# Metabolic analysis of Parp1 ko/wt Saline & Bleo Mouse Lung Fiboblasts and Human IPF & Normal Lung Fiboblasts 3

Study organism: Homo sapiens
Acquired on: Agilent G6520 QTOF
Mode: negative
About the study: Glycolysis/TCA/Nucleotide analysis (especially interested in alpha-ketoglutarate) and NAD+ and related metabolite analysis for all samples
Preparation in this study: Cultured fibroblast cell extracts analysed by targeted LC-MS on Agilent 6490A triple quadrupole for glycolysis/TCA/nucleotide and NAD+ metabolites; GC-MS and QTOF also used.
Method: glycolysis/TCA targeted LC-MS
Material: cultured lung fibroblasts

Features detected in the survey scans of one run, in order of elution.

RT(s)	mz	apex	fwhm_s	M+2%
907	174.984	5.8e2	7	-
907	276.050	5.6e2	19	-
907	433.291	4.9e2	26	-
908	635.358	6.1e2	23	-
908	316.060	5.7e2	24	-
909	160.843	6.7e2	17	-
909	130.085	6.4e2	15	-
909	214.913	5.1e2	18	-
910	250.978	6.7e2	7	-
912	193.056	6.5e2	7	-
913	513.295	5.5e2	29	-
913	661.369	4.9e2	41	-
914	248.044	8.4e2	25	-
914	199.167	5.1e2	30	-
915	327.014	7.4e2	9	-
916	435.082	5.0e2	17	-
917	285.099	8.2e2	7	-
918	305.019	6.4e2	42	-
918	1063.020	6.3e2	46	-
918	196.903	5.7e2	15	-
918	176.983	4.9e2	7	-
919	299.005	6.7e2	24	-
919	310.900	6.4e2	31	-
919	314.903	6.4e2	34	-
919	235.177	5.2e2	9	-
920	195.810	9.1e2	44	-
920	160.840	6.8e2	59	-
920	142.019	4.9e2	40	-
922	269.244	7.0e2	16	-
922	489.275	5.7e2	22	-
922	423.089	5.3e2	36	-
922	130.089	5.1e2	18	-
924	235.180	7.5e2	68	-
924	257.927	5.8e2	17	-
924	161.840	5.7e2	20	-
925	171.104	7.9e2	5	-
925	272.883	5.5e2	24	-
925	417.069	5.0e2	37	-
926	270.940	6.4e2	13	-
926	1007.990	5.1e2	33	-
927	345.084	6.8e2	4	-
927	978.975	6.5e2	50	-
927	909.053	5.6e2	41	-
929	195.034	7.7e2	12	-
929	136.936	7.5e2	11	-
929	581.954	6.5e2	10	-
929	255.821	5.6e2	19	-
929	388.127	5.2e2	10	-
929	159.844	5.2e2	41	-
930	176.044	9.5e2	45	-
931	311.166	5.2e2	10	-
932	364.887	9.3e2	40	-
932	339.029	8.3e2	19	-
932	263.051	7.1e2	37	-
932	728.994	6.6e2	45	-
932	187.097	5.1e2	23	-
933	281.244	5.6e2	9	-
935	121.029	8.9e2	16	-
935	250.979	8.3e2	37	-
935	289.907	5.1e2	24	-
936	235.178	6.8e2	51	-
936	223.021	6.3e2	10	-
936	332.913	5.9e2	16	-
936	211.931	5.1e2	12	-
937	364.885	1.0e3	15	-
937	248.047	9.1e2	12	-
937	162.838	8.2e2	93	-
938	227.199	7.6e2	8	-
938	327.013	5.9e2	10	-
939	192.957	6.6e2	5	-
939	661.367	5.7e2	8	-
941	292.894	7.8e2	15	-
941	171.102	7.3e2	27	-
941	581.953	7.0e2	7	-
941	489.280	6.1e2	5	-
941	503.275	5.0e2	16	-
942	299.002	9.9e2	22	-
944	284.267	9.9e2	19	-
944	310.900	7.9e2	18	-
944	132.996	5.1e2	37	-
945	272.883	5.6e2	13	-
946	755.988	9.8e2	16	-
946	274.051	8.9e2	36	-
946	248.043	8.7e2	27	-
948	433.295	5.2e2	48	-
949	285.098	9.6e2	30	-
949	693.970	7.2e2	72	-
949	909.063	5.0e2	10	-
950	1005.969	1.1e3	236	-
950	129.090	7.4e2	52	-
950	366.885	6.9e2	23	-
950	160.842	6.8e2	38	-
950	314.906	6.5e2	15	-
951	310.900	1.0e3	37	-
952	171.137	9.6e2	31	-
952	272.886	5.6e2	6	-
953	195.032	8.2e2	48	-
953	176.046	6.8e2	11	-
953	269.247	6.2e2	7	-
954	259.920	7.0e2	11	-
954	581.958	6.6e2	15	-
955	882.023	6.0e2	34	-
955	290.905	5.3e2	19	-
956	196.903	5.9e2	28	-
956	199.804	5.5e2	24	-
957	364.886	1.1e3	61	-
957	270.938	7.8e2	60	-
957	327.016	5.2e2	22	-
958	227.201	7.7e2	11	-
958	212.931	6.0e2	32	-
958	208.071	5.7e2	4	-
959	489.278	6.8e2	44	-
960	193.053	9.4e2	44	-
960	174.957	1.1e3	20	-
960	755.982	1.0e3	109	-
960	255.822	5.2e2	14	-
961	187.099	6.1e2	10	-
962	339.027	7.1e2	17	-
962	214.913	5.4e2	12	-
963	161.841	5.5e2	47	-
964	196.900	6.6e2	11	-
964	174.988	6.1e2	17	-
964	135.895	5.7e2	46	-
966	132.994	6.7e2	15	-
966	257.925	6.5e2	22	-
966	513.294	5.0e2	25	-
967	269.243	5.8e2	5	-
967	195.906	5.7e2	18	-
967	339.032	5.1e2	10	-
967	276.931	4.9e2	10	-
969	171.101	9.4e2	20	-
969	173.956	8.5e2	82	-
969	212.927	5.7e2	8	-
969	909.051	5.5e2	33	-
970	263.055	6.1e2	15	-
971	195.029	7.5e2	6	-
971	940.003	6.8e2	9	-
972	208.070	6.1e2	18	-
972	470.260	6.1e2	11	-
972	209.067	5.8e2	13	-
973	241.216	9.8e2	23	-
973	250.981	5.3e2	9	-
973	435.082	5.2e2	18	-
976	305.022	7.4e2	26	-
977	287.909	1.0e3	39	-
977	121.031	7.6e2	49	-
978	379.214	8.6e2	19	-
978	497.291	7.3e2	13	-
978	447.261	6.7e2	14	-
978	438.956	4.9e2	12	-
979	193.056	9.2e2	10	-
979	488.279	5.1e2	11	-
980	214.913	6.0e2	20	-
980	310.896	5.3e2	10	-
981	292.890	9.7e2	41	-
981	299.003	8.1e2	35	-
981	1034.988	6.4e2	44	-
981	314.907	6.3e2	14	-
982	174.955	8.9e2	18	-
982	171.103	7.1e2	10	-
983	195.809	7.7e2	41	-
983	325.014	6.9e2	6	-
983	958.244	6.6e2	9	-
983	253.215	6.5e2	32	-
984	311.167	7.0e2	23	-
984	196.903	6.5e2	43	-
985	136.936	9.4e2	17	-
985	470.251	5.1e2	9	-
986	285.096	9.2e2	5	-
986	281.246	9.0e2	13	-
986	581.957	8.5e2	26	-
986	728.993	6.8e2	18	-
986	1010.018	5.4e2	12	-
987	366.887	5.5e2	25	-
988	173.956	9.9e2	35	-
988	255.821	5.9e2	7	-
988	116.071	5.7e2	11	-
988	501.257	5.0e2	21	-
989	314.901	6.8e2	7	-
989	263.050	5.8e2	15	-
989	253.217	5.5e2	8	-
989	350.857	5.5e2	28	-
990	115.078	8.6e2	11	-
990	364.891	6.9e2	8	-
990	315.178	5.1e2	12	-
992	192.957	5.1e2	13	-
993	129.091	7.1e2	65	-
993	311.170	7.0e2	10	-
993	388.966	5.6e2	6	-
993	176.988	5.0e2	9	-
994	176.982	7.2e2	8	-
994	259.924	6.8e2	4	-
994	257.927	5.8e2	25	-
995	497.163	9.9e2	11	-
995	195.906	7.3e2	22	-
996	121.034	6.8e2	14	-
996	208.072	6.4e2	7	-
996	417.073	5.9e2	16	-
997	709.939	6.5e2	39	-
997	257.819	5.7e2	30	-
